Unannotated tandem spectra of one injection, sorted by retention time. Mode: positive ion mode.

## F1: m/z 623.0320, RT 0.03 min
351.966 10
393.972 15
415.975 17
455.991 13
475.991 16
477.989 41
540.006 83
541.010 17
558.016 31
623.033 100

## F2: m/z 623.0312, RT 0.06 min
331.952 15
333.956 16
393.976 16
455.986 28
475.991 20
477.990 36
540.008 92
541.013 17
558.016 30
623.034 100

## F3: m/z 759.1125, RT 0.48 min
121.064 30
138.057 10
138.090 29
186.074 8
188.072 9
362.101 7
380.108 7
539.999 7
622.027 100
623.033 17

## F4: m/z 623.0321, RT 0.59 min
331.956 18
351.967 12
393.971 23
415.972 12
455.986 18
477.988 28
540.007 100
541.004 15
558.014 37
623.031 99

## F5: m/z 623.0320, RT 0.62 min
331.957 12
393.970 13
415.974 18
455.987 21
475.994 15
477.990 21
540.004 100
541.011 18
558.019 21
623.033 96

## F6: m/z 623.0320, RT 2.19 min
393.970 25
394.969 15
413.977 21
415.969 20
455.985 14
475.991 19
477.991 26
540.007 95
558.012 43
623.033 100

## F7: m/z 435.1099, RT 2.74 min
81.035 14
136.061 100
204.133 13
214.131 12
216.090 20
216.152 16
244.960 13
248.087 14
347.073 14
385.235 15

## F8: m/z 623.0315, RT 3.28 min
204.973 14
289.945 14
393.971 15
415.973 17
457.985 12
475.992 23
477.988 30
540.005 100
558.018 37
623.034 65

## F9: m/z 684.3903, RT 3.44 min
86.095 16
230.115 100
243.134 86
243.723 17
329.178 17
356.219 37
383.150 22
387.403 17
455.285 20
623.015 17

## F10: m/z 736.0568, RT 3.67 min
115.034 14
131.003 9
446.029 9
504.702 9
541.435 8
545.973 8
644.011 100
645.019 12
733.819 7
734.401 7

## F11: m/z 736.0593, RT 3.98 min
93.097 12
205.109 9
213.128 18
229.142 10
309.148 9
397.235 10
408.904 10
553.883 9
644.011 100
645.003 22

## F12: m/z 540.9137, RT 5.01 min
200.957 16
202.955 22
352.947 37
354.943 100
379.033 49
380.984 16
381.028 50
382.033 21
446.908 19
540.914 58

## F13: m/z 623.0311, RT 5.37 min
125.989 18
415.970 20
433.978 17
455.987 26
457.977 20
477.992 32
540.006 74
541.023 18
558.010 37
623.034 100

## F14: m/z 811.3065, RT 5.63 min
164.959 7
284.183 7
311.070 6
376.267 7
425.135 100
425.198 10
426.142 28
427.136 21
428.154 10
450.987 7

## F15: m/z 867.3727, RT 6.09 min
437.197 8
438.190 4
439.204 6
453.169 100
454.172 31
455.171 12
456.171 5

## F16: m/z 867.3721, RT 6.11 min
164.913 5
231.063 5
340.850 4
396.174 4
437.195 11
453.168 100
454.172 42
455.171 9
456.357 5
457.170 6

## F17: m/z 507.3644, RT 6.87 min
123.116 12
124.080 11
164.951 10
183.022 11
221.145 11
229.184 11
265.176 100
266.180 31
281.140 12
445.264 13

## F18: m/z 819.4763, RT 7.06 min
151.008 6
184.073 31
185.077 10
360.941 7
411.388 7
421.233 100
421.439 7
422.238 23
567.112 6
634.582 6

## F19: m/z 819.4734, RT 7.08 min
183.864 8
184.074 39
201.128 7
219.222 8
328.905 7
418.889 8
421.234 100
422.233 20
577.125 7
633.558 7

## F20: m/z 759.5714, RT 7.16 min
86.093 13
121.063 10
184.073 100
185.075 14
186.076 11
211.065 10
247.236 11
264.099 11
525.015 11
700.380 11

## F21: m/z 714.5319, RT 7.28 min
123.079 14
131.999 11
184.072 15
233.168 12
283.168 12
321.242 11
339.285 15
575.501 13
576.505 22
577.519 100

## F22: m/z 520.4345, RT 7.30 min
242.282 100
243.283 21
297.255 13
309.040 17
319.196 16
386.915 15
407.237 15
438.995 12
465.249 16
517.337 12

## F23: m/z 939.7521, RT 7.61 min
339.208 9
341.204 18
342.206 10
345.236 32
357.244 12
539.346 11
639.486 100
640.490 25
641.497 15
642.497 14

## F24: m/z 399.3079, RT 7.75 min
99.876 14
147.120 14
257.114 15
258.042 13
271.199 14
340.216 14
340.362 15
346.281 12
397.227 14
399.305 100

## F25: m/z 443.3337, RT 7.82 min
74.906 9
77.037 10
136.075 11
148.069 11
169.085 9
223.045 11
229.136 10
284.264 11
340.322 12
443.333 100

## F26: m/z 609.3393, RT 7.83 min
86.097 11
309.207 10
309.256 11
321.240 11
329.197 9
361.051 10
447.356 10
565.395 9
591.812 10
609.339 100

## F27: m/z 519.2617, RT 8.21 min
184.075 7
281.058 7
337.244 7
363.178 8
364.188 9
386.347 7
433.377 8
470.365 6
482.226 6
519.264 100

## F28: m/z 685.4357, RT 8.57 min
161.108 15
204.079 16
230.963 13
266.294 14
329.160 13
456.195 15
537.459 15
547.472 19
551.592 12
685.433 100

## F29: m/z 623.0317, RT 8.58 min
289.948 25
393.972 14
415.968 18
455.989 14
457.992 20
475.990 24
477.994 32
540.005 77
558.012 21
623.030 100

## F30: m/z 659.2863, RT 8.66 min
162.107 14
215.083 14
298.126 15
393.294 13
415.057 14
521.449 14
551.333 29
607.393 21
657.198 14
659.285 100

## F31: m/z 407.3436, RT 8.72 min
95.083 10
98.982 11
184.073 22
195.094 12
209.157 10
213.957 9
223.059 10
264.270 9
316.149 10
407.342 100

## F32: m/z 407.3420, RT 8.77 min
182.083 14
183.092 6
184.071 18
195.085 7
196.090 6
264.268 9
279.208 7
368.396 7
405.346 7
407.342 100

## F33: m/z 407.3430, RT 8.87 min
82.063 11
104.908 11
184.073 40
225.151 13
250.176 49
264.271 26
270.185 11
339.354 11
405.336 28
407.342 100

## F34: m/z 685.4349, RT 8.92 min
129.058 6
150.130 5
184.072 13
237.216 6
547.484 6
551.345 5
647.602 5
668.642 5
674.768 5
685.438 100

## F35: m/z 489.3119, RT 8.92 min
121.102 11
142.957 9
152.141 10
219.119 11
233.071 9
315.192 10
334.145 10
418.157 9
437.326 12
489.315 100

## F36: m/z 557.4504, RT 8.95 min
87.039 9
88.072 7
93.067 7
179.103 7
259.055 7
270.243 8
301.211 100
302.213 12
342.241 7
499.307 9

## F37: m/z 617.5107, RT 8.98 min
117.092 33
121.098 33
264.265 32
293.221 31
393.975 57
455.372 30
540.000 87
612.331 32
615.466 34
617.505 100

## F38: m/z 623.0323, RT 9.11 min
290.928 30
311.953 27
351.959 17
455.983 19
475.994 17
477.987 37
540.007 100
541.005 23
558.021 43
623.034 87

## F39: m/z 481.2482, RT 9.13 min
198.176 9
207.064 8
235.136 8
263.125 8
275.086 13
284.156 8
425.184 21
461.924 10
463.300 9
481.247 100

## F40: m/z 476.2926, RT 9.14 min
101.058 14
251.039 14
291.077 36
347.140 100
348.148 25
396.281 15
403.204 92
404.200 35
459.264 20
460.263 15

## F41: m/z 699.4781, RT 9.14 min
117.106 14
157.103 25
175.135 15
184.073 100
186.125 27
311.203 15
359.383 13
361.175 14
563.499 22
696.548 13

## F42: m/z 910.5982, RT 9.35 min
120.967 14
162.075 47
163.077 14
313.268 15
576.508 27
577.518 100
578.525 20
740.509 22
741.524 24
908.729 15

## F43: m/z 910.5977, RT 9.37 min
125.138 21
162.074 90
268.026 17
283.017 23
334.094 17
577.519 100
578.520 87
740.516 23
742.531 20
910.597 32

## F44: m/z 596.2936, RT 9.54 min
142.949 12
269.006 14
308.334 12
310.308 36
311.313 14
339.285 12
396.374 13
537.306 18
592.430 11
596.297 100

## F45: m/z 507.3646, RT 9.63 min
88.108 16
101.069 16
105.067 16
111.114 16
167.072 19
195.099 36
229.142 20
236.011 16
251.124 29
507.365 100

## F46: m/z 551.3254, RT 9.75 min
120.091 8
127.150 11
145.099 8
188.069 8
237.216 8
264.268 16
282.280 12
294.338 8
355.193 8
551.324 100

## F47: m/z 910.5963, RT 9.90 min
162.077 23
163.086 9
164.010 13
281.181 9
305.979 10
577.517 100
578.520 50
740.518 15
908.532 7
910.593 10

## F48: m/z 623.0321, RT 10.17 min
333.950 16
393.971 17
413.968 26
415.976 32
475.997 67
477.992 46
540.006 89
541.004 21
558.013 44
623.032 100

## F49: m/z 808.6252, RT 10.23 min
117.089 23
157.129 14
163.109 21
184.072 23
219.174 100
220.176 35
221.140 14
596.395 16
753.578 16
806.643 15

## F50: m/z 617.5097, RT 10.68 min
113.046 32
236.167 36
264.269 64
282.280 33
330.843 34
336.216 34
540.012 100
558.034 42
614.610 34
617.509 80

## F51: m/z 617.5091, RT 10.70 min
109.101 54
264.267 86
331.964 56
415.247 56
455.997 74
477.983 72
540.006 100
558.013 59
615.469 75
617.509 85

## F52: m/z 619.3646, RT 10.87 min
264.266 45
269.946 36
351.961 22
395.971 37
455.991 34
477.987 46
540.005 100
558.016 54
617.511 30
619.368 73

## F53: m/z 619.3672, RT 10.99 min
313.184 26
333.955 28
413.974 25
477.983 28
540.013 100
558.012 51
573.367 44
616.567 23
617.516 23
619.370 57

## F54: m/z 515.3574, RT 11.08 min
256.260 15
262.854 13
295.196 14
303.262 14
304.982 14
378.348 13
469.311 43
470.308 15
500.396 14
515.359 100

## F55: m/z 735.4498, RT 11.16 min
97.100 18
99.083 17
117.095 21
124.999 19
164.008 31
184.073 33
348.196 18
514.429 16
590.522 21
735.445 100

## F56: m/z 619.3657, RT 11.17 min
262.257 26
264.266 22
416.970 22
455.981 29
477.985 28
540.002 70
558.019 29
573.352 36
616.485 22
619.370 100

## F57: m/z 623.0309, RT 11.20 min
262.253 41
289.940 36
415.965 40
455.981 46
477.989 74
540.007 56
558.013 40
620.370 66
621.416 43
623.036 100

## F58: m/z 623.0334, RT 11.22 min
262.254 61
264.267 35
393.971 28
455.993 27
475.985 33
540.008 82
558.017 39
620.376 51
621.408 31
623.031 100

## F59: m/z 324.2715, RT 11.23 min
99.014 12
118.024 12
154.074 11
172.076 11
186.223 15
210.127 12
224.147 19
227.142 13
281.092 13
324.271 100

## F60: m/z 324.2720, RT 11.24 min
77.872 9
100.023 8
112.019 9
113.021 9
181.080 8
182.101 7
183.108 9
228.892 7
322.304 7
324.273 100

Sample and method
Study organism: Homo sapiens
Instrument: maXis
Preparation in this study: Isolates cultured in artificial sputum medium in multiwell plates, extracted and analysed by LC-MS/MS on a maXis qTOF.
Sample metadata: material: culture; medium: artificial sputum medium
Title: CF Strains ASM Media
